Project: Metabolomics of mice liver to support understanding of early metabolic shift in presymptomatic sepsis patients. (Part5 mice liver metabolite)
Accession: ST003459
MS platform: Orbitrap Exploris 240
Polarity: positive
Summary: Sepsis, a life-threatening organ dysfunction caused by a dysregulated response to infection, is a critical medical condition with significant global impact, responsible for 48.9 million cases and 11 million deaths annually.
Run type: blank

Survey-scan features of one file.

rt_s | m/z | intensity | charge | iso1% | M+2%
857 | 200.165 | 5.9e4 | - | - | -
857 | 123.055 | 5.7e4 | - | - | -
858 | 245.051 | 5.6e4 | - | - | -
859 | 190.988 | 7.4e4 | - | - | -
859 | 196.126 | 6.0e4 | - | - | -
859 | 502.840 | 5.2e4 | - | - | -
859 | 457.329 | 1.1e5 | - | - | -
859 | 133.961 | 5.5e4 | - | - | -
860 | 521.773 | 8.5e4 | - | - | -
860 | 279.232 | 7.7e4 | - | - | -
860 | 241.143 | 5.9e4 | - | - | -
861 | 300.290 | 7.4e4 | - | - | -
861 | 556.442 | 5.7e4 | - | - | -
861 | 172.170 | 6.6e4 | - | - | -
861 | 337.932 | 5.7e4 | - | - | -
862 | 220.935 | 8.9e4 | - | - | -
862 | 601.374 | 7.4e4 | - | - | -
862 | 394.352 | 5.4e4 | - | - | -
862 | 716.437 | 5.4e4 | - | - | -
862 | 701.410 | 5.1e4 | - | - | -
863 | 127.112 | 7.8e4 | - | - | -
863 | 285.206 | 7.5e4 | - | - | -
863 | 469.329 | 7.4e4 | - | - | -
863 | 282.204 | 7.0e4 | - | - | -
863 | 113.096 | 7.0e4 | - | - | -
863 | 297.242 | 6.9e4 | - | - | -
863 | 210.110 | 6.3e4 | - | - | -
863 | 168.102 | 5.7e4 | - | - | -
863 | 359.243 | 8.8e4 | - | - | -
863 | 565.855 | 7.8e4 | - | - | -
863 | 207.159 | 7.3e4 | - | - | -
863 | 175.036 | 5.8e4 | - | - | -
864 | 315.134 | 8.5e4 | - | - | -
864 | 206.988 | 7.4e4 | - | - | -
864 | 193.159 | 6.9e4 | - | - | -
864 | 215.070 | 6.8e4 | - | - | -
864 | 365.303 | 6.1e4 | - | - | -
864 | 225.111 | 6.0e4 | - | - | -
864 | 363.251 | 6.0e4 | - | - | -
865 | 475.173 | 8.9e4 | - | - | -
865 | 481.890 | 7.9e4 | - | - | -
865 | 143.070 | 7.5e4 | - | - | -
865 | 135.969 | 6.2e4 | - | - | -
865 | 341.269 | 8.4e4 | - | - | -
865 | 119.086 | 7.8e4 | - | - | -
865 | 291.195 | 7.6e4 | - | - | -
865 | 153.127 | 6.7e4 | - | - | -
865 | 439.380 | 6.3e4 | - | - | -
866 | 371.226 | 8.9e4 | - | - | -
866 | 397.272 | 7.3e4 | - | - | -
866 | 67.054 | 6.9e4 | - | - | -
866 | 380.301 | 6.2e4 | - | - | -
866 | 180.102 | 5.8e4 | - | - | -
866 | 221.154 | 5.5e4 | - | - | -
867 | 183.174 | 8.9e4 | - | - | -
867 | 185.154 | 7.6e4 | - | - | -
867 | 553.116 | 7.1e4 | - | - | -
867 | 511.328 | 4.5e4 | - | - | -
867 | 407.186 | 9.4e4 | - | - | -
867 | 154.123 | 7.4e4 | - | - | -
867 | 207.174 | 6.8e4 | - | - | -
867 | 237.221 | 5.6e4 | - | - | -
867 | 256.300 | 5.4e4 | - | - | -
867 | 230.890 | 5.0e4 | - | - | -
868 | 265.180 | 7.5e4 | - | - | -
868 | 123.055 | 6.3e4 | - | - | -
869 | 356.279 | 1.7e5 | - | - | -
869 | 89.964 | 7.2e4 | - | - | -
869 | 313.177 | 6.9e4 | - | - | -
869 | 319.284 | 6.7e4 | - | - | -
869 | 694.496 | 8.1e4 | - | - | -
869 | 127.075 | 7.8e4 | - | - | -
869 | 177.956 | 7.7e4 | - | - | -
869 | 331.889 | 7.1e4 | - | - | -
869 | 415.211 | 7.1e4 | - | - | -
869 | 192.008 | 5.5e4 | - | - | -
870 | 619.527 | 8.7e4 | - | - | -
870 | 187.096 | 7.7e4 | - | - | -
870 | 495.224 | 7.4e4 | - | - | -
870 | 365.303 | 5.7e4 | - | - | -
870 | 207.138 | 5.7e4 | - | - | -
871 | 563.467 | 6.9e4 | - | - | -
871 | 361.222 | 6.6e4 | - | - | -
871 | 700.260 | 6.2e4 | - | - | -
871 | 119.086 | 5.7e4 | - | - | -
871 | 152.969 | 7.5e4 | - | - | -
871 | 213.185 | 6.6e4 | - | - | -
871 | 180.102 | 6.2e4 | - | - | -
871 | 566.570 | 6.1e4 | - | - | -
871 | 106.086 | 5.9e4 | - | - | -
872 | 199.133 | 7.5e4 | - | - | -
872 | 197.117 | 6.8e4 | - | - | -
872 | 336.311 | 6.5e4 | - | - | -
872 | 168.102 | 6.3e4 | - | - | -
872 | 148.977 | 5.8e4 | - | - | -
872 | 144.102 | 5.6e4 | - | - | -
872 | 200.165 | 5.5e4 | - | - | -
873 | 103.075 | 6.8e4 | - | - | -
873 | 184.144 | 6.6e4 | - | - | -
873 | 571.430 | 5.7e4 | - | - | -
